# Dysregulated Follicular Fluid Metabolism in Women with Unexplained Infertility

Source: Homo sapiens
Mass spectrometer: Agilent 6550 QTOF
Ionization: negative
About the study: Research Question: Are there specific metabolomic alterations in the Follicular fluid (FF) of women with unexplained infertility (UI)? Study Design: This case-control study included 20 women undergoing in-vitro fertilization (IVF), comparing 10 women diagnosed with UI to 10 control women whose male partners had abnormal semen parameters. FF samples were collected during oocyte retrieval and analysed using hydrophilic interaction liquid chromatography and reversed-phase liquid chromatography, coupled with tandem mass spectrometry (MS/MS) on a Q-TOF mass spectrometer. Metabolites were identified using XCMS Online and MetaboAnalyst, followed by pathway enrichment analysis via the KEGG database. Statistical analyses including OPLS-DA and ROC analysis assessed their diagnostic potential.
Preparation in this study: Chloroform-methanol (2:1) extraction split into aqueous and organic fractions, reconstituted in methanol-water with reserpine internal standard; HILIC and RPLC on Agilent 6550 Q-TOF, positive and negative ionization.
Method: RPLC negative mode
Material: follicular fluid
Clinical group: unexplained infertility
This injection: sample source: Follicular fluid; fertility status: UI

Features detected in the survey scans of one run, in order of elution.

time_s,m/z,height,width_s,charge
518,661.0193,3.6e3,64,-
518,864.4916,3.4e3,37,-
518,659.0963,2.8e3,66,-
518,691.0208,2.8e3,35,-
518,689.0199,2.7e3,71,-
518,744.4763,2.6e3,33,-
518,681.0134,2.6e3,53,-
518,637.0957,1.9e3,17,-
522,639.0954,4.4e3,43,-
522,319.2221,4.0e3,67,-
522,454.2770,3.9e3,37,-
522,639.0132,3.4e3,107,-
522,603.0045,3.4e3,110,-
522,816.5644,3.1e3,24,-
522,854.4898,2.7e3,24,-
522,521.2614,2.0e3,27,-
525,345.2370,5.7e3,33,-
525,597.0523,3.7e3,34,-
525,439.2437,3.1e3,23,-
528,651.0130,4.0e3,102,-
528,792.5656,3.8e3,27,-
528,360.9924,2.0e3,17,-
532,617.0468,6.1e3,17,-
532,381.2374,5.1e3,47,-
532,766.5509,4.1e3,31,1
532,633.1001,3.6e3,34,-
532,695.0165,3.3e3,94,-
532,619.0695,3.2e3,30,-
532,653.0121,3.0e3,107,-
532,429.2623,2.8e3,14,-
532,312.2493,2.4e3,14,-
532,577.1041,1.9e3,20,-
535,323.1658,5.4e3,70,-
535,354.2134,4.1e3,20,-
535,748.1344,3.8e3,43,-
535,615.0953,3.1e3,34,-
535,711.0212,3.0e3,73,-
535,441.2517,2.7e3,51,-
535,743.0277,2.1e3,20,-
538,365.2617,4.9e3,20,-
538,637.0139,4.8e3,68,-
538,715.1220,3.5e3,56,-
538,609.0095,3.3e3,36,-
538,364.0521,3.2e3,40,-
538,519.2499,3.0e3,24,-
538,725.0245,2.5e3,44,-
538,491.2543,2.3e3,23,-
538,741.0293,2.1e3,23,-
542,842.5808,5.3e3,23,1
542,818.5825,5.3e3,27,1
542,931.6055,4.6e3,27,1
542,359.2295,4.1e3,20,-
542,665.0165,3.4e3,76,-
545,903.3027,5.9e3,33,1
545,665.1043,5.5e3,63,-
545,411.2131,5.3e3,33,-
545,438.2910,3.0e3,23,-
545,667.0144,2.8e3,89,-
549,784.1184,6.5e3,56,-
549,371.2542,5.3e3,23,-
549,409.1986,5.2e3,26,-
549,653.0891,5.0e3,33,-
549,774.5568,3.9e3,23,-
549,650.3008,3.6e3,23,-
549,386.2323,3.3e3,23,-
549,664.3150,3.1e3,14,-
549,786.1167,2.8e3,30,-
549,495.2715,2.5e3,23,-
549,361.2336,2.4e3,30,-
549,862.4808,2.2e3,43,-
552,822.5540,6.2e3,23,-
552,625.0889,4.9e3,66,-
552,649.0106,3.6e3,36,-
552,571.2839,3.4e3,32,-
552,715.0210,3.0e3,70,-
552,457.2913,2.7e3,33,-
552,957.6228,2.6e3,17,-
555,697.1130,6.2e3,42,-
555,707.1102,5.9e3,66,-
555,779.1358,5.0e3,61,-
555,469.2941,4.6e3,33,-
555,657.1023,3.9e3,56,-
555,683.0177,3.7e3,85,-
555,655.0118,3.7e3,75,-
555,617.0040,3.3e3,35,-
555,707.0237,2.8e3,56,-
555,591.0080,2.8e3,38,-
558,435.3069,6.4e3,45,-
558,624.2985,5.4e3,22,-
558,812.1481,5.4e3,35,-
558,643.2811,4.9e3,46,-
558,591.1240,4.8e3,32,-
558,641.1161,4.3e3,30,-
558,409.2906,4.1e3,35,-
558,563.0042,3.5e3,48,-
558,413.3025,3.5e3,36,-
558,645.0878,3.4e3,97,-
558,731.1202,3.2e3,35,-
558,363.2058,3.2e3,12,-
558,605.3124,3.2e3,20,-
558,697.0197,3.1e3,94,-
558,713.0199,3.1e3,83,-
558,134.8917,3.1e3,32,-
558,687.0178,2.9e3,89,-
558,719.0167,2.9e3,65,-
558,416.9952,2.7e3,42,-
558,705.0208,2.5e3,66,-
558,575.0007,2.4e3,39,-
561,721.1084,5.9e3,48,-
561,917.3189,5.8e3,30,-
561,305.2431,5.3e3,32,-
561,773.0998,5.0e3,32,-
561,505.3453,4.9e3,47,-
561,614.2689,4.4e3,15,-
561,634.3285,4.3e3,19,-
561,102.9544,3.9e3,44,-
561,850.1365,3.8e3,59,-
561,373.2696,3.7e3,19,-
561,844.5110,3.4e3,23,-
561,423.3062,3.3e3,22,-
561,362.2345,3.0e3,25,-
561,475.2562,3.0e3,30,-
561,709.0232,2.9e3,70,-
561,395.2148,2.9e3,26,-
561,485.2955,2.7e3,12,-
565,392.3097,6.0e3,23,-
565,967.3152,5.9e3,25,-
565,397.2018,5.3e3,78,-
565,425.3215,5.2e3,26,-
565,401.1679,4.2e3,26,-
565,416.0687,4.1e3,12,-
565,354.2970,4.0e3,16,-
565,418.0667,3.9e3,12,-
565,575.3108,3.0e3,30,-
565,425.2618,3.0e3,25,-
565,327.2845,2.8e3,19,-
565,316.9867,2.8e3,19,-
565,549.3721,2.6e3,35,-
568,393.2950,6.3e3,22,-
568,442.0837,6.2e3,19,-
568,411.3051,4.6e3,30,-
568,383.1388,3.9e3,14,-
568,723.0817,3.3e3,16,-
568,645.2982,2.9e3,26,-
568,549.2984,2.9e3,35,-
570,761.1249,6.3e3,38,-
570,375.2850,4.9e3,19,-
570,351.2860,3.8e3,20,-
575,843.1475,6.5e3,59,-
575,761.1145,6.3e3,39,-
575,617.2912,4.6e3,43,-
575,395.3133,4.5e3,23,-
575,381.2285,4.4e3,35,-
575,313.2346,4.0e3,26,-
575,665.1652,3.7e3,25,-
575,298.9908,2.8e3,26,-
577,405.2973,3.6e3,12,-
577,324.9912,2.6e3,29,-
580,489.2744,6.1e3,65,-
580,987.6753,5.8e3,19,-
580,491.2783,5.3e3,35,-
580,709.1035,4.3e3,87,-
580,407.3115,3.9e3,22,-
580,388.2486,3.1e3,26,-
580,890.5128,2.6e3,19,-
584,307.2600,5.1e3,18,-
584,409.2305,5.0e3,73,-
584,876.1576,4.9e3,41,-
584,986.6949,4.2e3,19,-
587,409.3281,6.3e3,18,-
587,705.1272,5.2e3,41,-
587,523.3418,4.1e3,25,-
587,839.1096,3.4e3,25,-
590,962.7125,3.9e3,16,-
590,989.7062,3.1e3,13,-
593,773.1184,6.5e3,31,-
593,940.1682,6.4e3,40,-
593,463.2214,5.1e3,42,-
593,443.3131,5.1e3,19,-
593,555.4177,4.9e3,28,-
593,603.3379,4.5e3,21,-
593,551.3846,4.4e3,25,-
593,729.1764,4.4e3,21,-
593,487.3352,4.1e3,40,-
593,415.2216,4.0e3,25,-
593,333.2754,4.0e3,12,-
596,407.3479,5.8e3,32,-
596,964.7436,5.2e3,15,-
596,970.6997,5.2e3,18,-
596,383.3468,5.1e3,15,-
596,975.4883,4.7e3,12,-
596,497.3791,4.7e3,22,-
596,483.3096,4.4e3,24,-
596,412.3472,4.1e3,12,-
596,198.8051,3.9e3,44,-
596,216.9863,3.7e3,284,-
596,501.3170,3.6e3,21,-
596,192.9870,3.4e3,96,-
596,395.2170,3.4e3,15,-
600,572.3503,6.3e3,28,-
600,582.3710,5.6e3,21,-
600,367.2273,5.6e3,32,-
600,353.2105,5.5e3,45,-
600,920.7205,5.2e3,12,-
600,978.1622,4.4e3,39,-
600,435.2466,3.9e3,15,-
600,196.8081,3.7e3,45,-
602,427.3191,6.1e3,24,-
602,457.3387,5.8e3,21,-
602,604.3005,5.3e3,27,-
602,341.2657,4.6e3,15,-
602,403.3530,3.9e3,12,-
602,552.3059,3.7e3,60,-
602,580.3937,3.1e3,15,-
605,321.2073,6.2e3,29,-
605,471.3410,5.9e3,18,-
605,579.4174,3.6e3,12,-
608,581.4361,5.7e3,24,-
608,431.3457,5.6e3,27,-
608,419.3474,5.3e3,32,-
608,469.3347,5.2e3,20,-
608,417.2354,4.2e3,21,-
611,407.2914,6.0e3,15,-
611,381.2405,4.8e3,30,-
611,266.9832,4.5e3,348,-
611,643.3919,4.2e3,22,-
611,507.3979,3.2e3,12,-
614,557.3827,6.4e3,20,-
614,618.3110,5.3e3,12,-
614,347.2552,5.1e3,18,-
614,657.3891,5.1e3,24,-
614,727.4299,4.0e3,22,-
614,623.3928,3.5e3,25,-
614,295.2240,3.0e3,16,-
617,581.4710,5.7e3,12,-
617,465.3888,5.5e3,16,-
617,667.4077,4.5e3,28,-
617,598.3942,4.1e3,19,-
617,581.3843,4.0e3,37,-
617,419.2518,4.0e3,27,-
620,675.4265,4.6e3,19,-
620,693.4518,4.3e3,21,-
620,627.4072,3.9e3,30,-
620,655.4258,3.9e3,19,-
623,585.4207,6.2e3,21,-
623,669.4104,5.6e3,19,-
623,479.4037,5.5e3,26,-
623,439.4092,5.1e3,17,-
623,663.4409,4.5e3,17,-
623,671.4091,3.3e3,13,-
623,894.5594,3.2e3,13,-
623,797.4741,3.1e3,17,-
623,654.4391,2.7e3,13,-
623,422.9969,2.2e3,37,-
623,232.9824,2.1e3,32,-
627,607.4845,5.8e3,18,-
627,561.3968,5.5e3,14,-
627,711.4340,5.2e3,25,-
627,681.4560,4.9e3,31,-
627,679.4443,4.9e3,41,1
627,649.4954,4.4e3,38,-
627,689.4632,4.2e3,18,-
627,537.4451,3.7e3,14,-
627,781.4762,3.6e3,24,-
627,677.4320,3.4e3,27,-
627,637.4362,2.6e3,25,-
627,380.9944,2.2e3,29,-
630,635.4272,4.7e3,30,-
630,705.4673,4.2e3,27,-
630,657.4885,4.1e3,18,-
630,481.4207,4.0e3,18,-
630,651.5123,3.8e3,21,-
630,683.4562,3.3e3,24,-
630,634.4393,2.8e3,22,-
630,230.9906,2.6e3,31,-
630,624.4118,2.6e3,22,-
630,330.9860,2.5e3,47,-
630,396.9927,2.4e3,30,-
630,300.9924,2.1e3,14,-
630,464.9959,2.0e3,48,-
633,625.4012,6.1e3,40,-
633,721.4607,3.4e3,18,-
633,765.4767,3.3e3,18,-
633,507.4354,2.9e3,14,-
633,835.5214,2.8e3,18,-
633,636.4457,2.8e3,22,-
633,588.2579,2.1e3,25,-
633,442.9955,2.1e3,22,-
633,372.9941,1.9e3,25,-
633,434.9921,1.8e3,19,-
637,906.6050,5.7e3,22,-
637,633.4988,5.4e3,18,-
637,448.9966,2.4e3,18,-
637,348.9892,2.2e3,73,-
637,360.9917,2.2e3,55,-
637,326.9872,2.1e3,34,-
641,635.5186,6.4e3,22,-
641,645.4785,4.4e3,15,-
641,551.0044,1.7e3,19,-
645,761.5299,5.9e3,24,-
645,673.5155,5.7e3,16,1
645,637.5335,5.1e3,19,-
645,535.4661,4.6e3,28,-
645,813.5326,3.1e3,14,-
645,663.4501,3.0e3,31,-
645,583.0028,1.6e3,27,-
649,805.5149,6.2e3,14,1
649,797.4913,4.1e3,19,-
649,808.5177,3.2e3,41,1
649,798.5097,2.8e3,16,-
652,814.5112,6.4e3,20,-
652,537.4824,4.9e3,23,-
652,815.5332,4.3e3,27,-
652,563.4963,3.7e3,19,-
652,848.5416,1.9e3,15,-
652,693.1155,1.3e3,20,-
657,713.5513,4.6e3,30,-
657,505.3272,3.4e3,20,-
657,864.5230,2.2e3,15,-
661,700.5193,5.9e3,26,1
661,661.4325,4.4e3,26,1
661,677.5059,3.5e3,16,-
661,755.5320,3.4e3,27,1
661,874.5539,2.7e3,26,1
661,602.5224,2.3e3,23,-
661,873.5701,1.9e3,44,-
661,609.5498,1.7e3,23,-
661,866.5334,1.7e3,23,-
664,753.5400,6.4e3,17,-
664,627.5528,6.3e3,17,1
664,680.5641,3.3e3,18,-
664,479.3497,3.2e3,16,-
664,493.3304,2.7e3,18,-
664,876.5650,2.7e3,30,1
664,760.5205,2.4e3,26,-
664,894.5395,1.5e3,18,-
668,787.5400,5.2e3,23,-
668,847.6450,4.4e3,21,1
668,799.5489,2.9e3,28,-
668,656.5674,2.6e3,17,-
668,670.5854,2.3e3,19,-
668,911.6241,2.2e3,26,-
668,690.5020,1.6e3,29,-
668,927.6193,1.5e3,17,1
675,881.5090,6.4e3,28,1
675,789.5424,4.6e3,22,-
675,686.6003,3.2e3,19,-
675,718.5279,2.3e3,24,-
675,675.5063,1.3e3,33,-
675,801.0128,1.0e3,19,-
678,786.5495,5.5e3,35,-
678,837.5713,3.9e3,31,-
678,715.5665,3.1e3,51,1
678,867.5374,2.2e3,19,-
678,782.4962,2.1e3,23,-
678,965.6666,1.6e3,19,-
678,981.6628,1.6e3,23,-
683,867.6216,6.1e3,21,1
683,702.5320,2.9e3,39,-
683,895.6259,2.8e3,32,-
683,897.6189,1.7e3,28,-
683,755.5468,1.6e3,17,-
683,896.6149,1.5e3,24,-
683,364.0520,1.4e3,32,-
687,834.6999,5.4e3,18,1
687,869.6357,5.0e3,25,1
687,836.7112,4.4e3,18,-
687,949.6733,1.6e3,21,-
692,780.5561,4.4e3,38,1
692,853.6318,4.3e3,24,-
692,790.5846,4.0e3,23,-
692,866.6081,3.1e3,28,-
692,874.5784,1.3e3,28,-
692,989.1754,1.2e3,43,-
696,882.6055,4.1e3,32,1
696,913.5689,3.9e3,37,1
696,707.4947,1.8e3,31,-
700,944.8075,4.5e3,19,1
700,920.8037,3.3e3,19,-
700,918.7932,2.8e3,14,1
703,884.6159,2.2e3,37,-
703,894.6456,1.8e3,20,-
706,834.6206,6.5e3,45,-
706,769.6094,3.8e3,40,1
706,817.6260,3.4e3,31,-
711,910.6312,1.6e3,31,-
711,383.0644,1.5e3,64,-
715,342.9865,2.4e3,48,-
715,134.8915,2.1e3,59,-
715,320.9882,1.9e3,34,-
720,264.9874,2.9e3,45,-
720,222.9972,1.7e3,44,-
727,984.7301,5.7e3,32,1
727,219.0229,4.1e3,32,-
731,771.6264,6.2e3,68,1
731,218.0269,4.0e3,37,-
731,217.0095,2.5e3,36,-
731,452.9922,2.4e3,55,-
731,428.9977,2.3e3,34,-
731,913.6444,2.2e3,26,-
